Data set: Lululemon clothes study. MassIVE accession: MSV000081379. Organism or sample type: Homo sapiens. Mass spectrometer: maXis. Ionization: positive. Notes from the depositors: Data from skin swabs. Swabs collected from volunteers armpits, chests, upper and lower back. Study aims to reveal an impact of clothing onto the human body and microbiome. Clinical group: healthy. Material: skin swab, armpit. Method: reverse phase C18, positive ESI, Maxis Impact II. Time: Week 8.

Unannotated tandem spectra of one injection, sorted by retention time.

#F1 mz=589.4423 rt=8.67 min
#, m/z, Int. %
1, 99.0805, 4
2, 101.0979, 11
3, 115.0760, 9
4, 115.1125, 68
5, 116.1150, 6
6, 117.0919, 100
7, 118.0948, 8
8, 157.1219, 3
9, 159.1392, 3
10, 173.1548, 65
11, 174.1572, 7
12, 175.1335, 65
13, 176.1369, 6
14, 231.1964, 9
15, 233.1759, 39
16, 234.1783, 4
17, 291.2174, 12
18, 349.2600, 6
19, 367.2695, 4
20, 407.3024, 4

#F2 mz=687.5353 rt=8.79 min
#, m/z, Int. %
1, 99.0711, 8
2, 115.1072, 7
3, 117.0918, 7
4, 171.0926, 7
5, 264.1873, 9
6, 295.0488, 7
7, 295.1856, 11
8, 554.1327, 8
9, 597.3363, 7
10, 625.3569, 7
11, 625.8749, 7
12, 631.4323, 9
13, 631.9279, 8
14, 632.1131, 9
15, 639.4436, 27
16, 639.9476, 7
17, 640.4449, 10
18, 645.9065, 8
19, 669.4392, 7
20, 684.9707, 9
21, 685.4363, 15
22, 687.5344, 100

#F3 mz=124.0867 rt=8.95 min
#, m/z, Int. %
1, 123.0936, 11
2, 124.0858, 100
3, 124.1387, 13

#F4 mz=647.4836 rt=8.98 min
#, m/z, Int. %
1, 99.0796, 8
2, 101.0968, 14
3, 115.0748, 16
4, 115.1124, 51
5, 116.1159, 5
6, 117.0923, 100
7, 118.0946, 5
8, 135.1019, 4
9, 159.1396, 8
10, 173.1546, 66
11, 173.1812, 4
12, 174.1572, 9
13, 175.1338, 58
14, 176.1372, 10
15, 231.1968, 11
16, 233.1750, 37
17, 234.1769, 7
18, 264.2711, 4
19, 291.2190, 10
20, 349.2569, 7
21, 407.3025, 5
22, 581.4376, 4

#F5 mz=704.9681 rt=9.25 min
#, m/z, Int. %
1, 101.0846, 31
2, 115.1118, 33
3, 117.0904, 85
4, 133.0849, 30
5, 159.1386, 30
6, 173.1508, 100
7, 175.1318, 57
8, 231.1621, 32
9, 233.1757, 75
10, 242.0204, 36
11, 247.0445, 37
12, 251.1640, 34
13, 311.1898, 31
14, 350.2486, 30
15, 387.2293, 33
16, 423.1831, 33
17, 500.3993, 30
18, 539.2753, 35
19, 600.3708, 30
20, 700.9880, 58
21, 701.4955, 85
22, 704.9702, 59

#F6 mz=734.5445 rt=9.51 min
#, m/z, Int. %
1, 101.0955, 18
2, 115.0766, 17
3, 115.1116, 60
4, 116.1153, 13
5, 117.0913, 100
6, 135.1046, 8
7, 157.1236, 9
8, 159.1404, 13
9, 173.1198, 12
10, 173.1534, 85
11, 175.1323, 70
12, 176.1329, 10
13, 231.1925, 31
14, 232.1991, 11
15, 233.1777, 37
16, 291.2155, 19
17, 349.2571, 12
18, 423.3344, 8
19, 465.3407, 13
20, 483.3846, 10
21, 484.4491, 12
22, 542.3973, 8

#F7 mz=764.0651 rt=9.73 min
#, m/z, Int. %
1, 99.0712, 12
2, 101.0967, 17
3, 115.0689, 19
4, 115.1125, 66
5, 117.0908, 65
6, 118.0961, 16
7, 133.0807, 10
8, 157.1204, 10
9, 173.1546, 100
10, 174.1698, 11
11, 175.1330, 55
12, 176.1359, 19
13, 184.0379, 11
14, 191.1632, 14
15, 231.1884, 16
16, 233.1725, 14
17, 235.1891, 11
18, 289.2282, 11
19, 291.2120, 39
20, 307.2128, 17
21, 349.2568, 12
22, 367.2465, 10

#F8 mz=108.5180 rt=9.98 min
#, m/z, Int. %
1, 86.9400, 52
2, 88.0054, 70
3, 89.0100, 92
4, 90.9477, 36
5, 92.9497, 68
6, 96.0072, 100
7, 97.0108, 70
8, 98.0137, 70
9, 98.9683, 50
10, 99.0139, 66
11, 100.0152, 44
12, 100.9554, 48
13, 101.0134, 66
14, 104.1213, 46

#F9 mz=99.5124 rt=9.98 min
#, m/z, Int. %
1, 74.9355, 36
2, 79.0007, 41
3, 80.9418, 36
4, 83.9378, 38
5, 84.9443, 41
6, 84.9939, 62
7, 88.0042, 100
8, 89.0039, 42
9, 96.0092, 48
10, 97.0108, 97
11, 97.0324, 42
12, 98.0059, 47

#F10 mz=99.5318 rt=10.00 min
#, m/z, Int. %
1, 79.0200, 77
2, 79.0341, 30
3, 88.0052, 21
4, 88.0226, 100
5, 90.0079, 32
6, 90.9475, 17
7, 97.0282, 87
8, 98.0048, 61
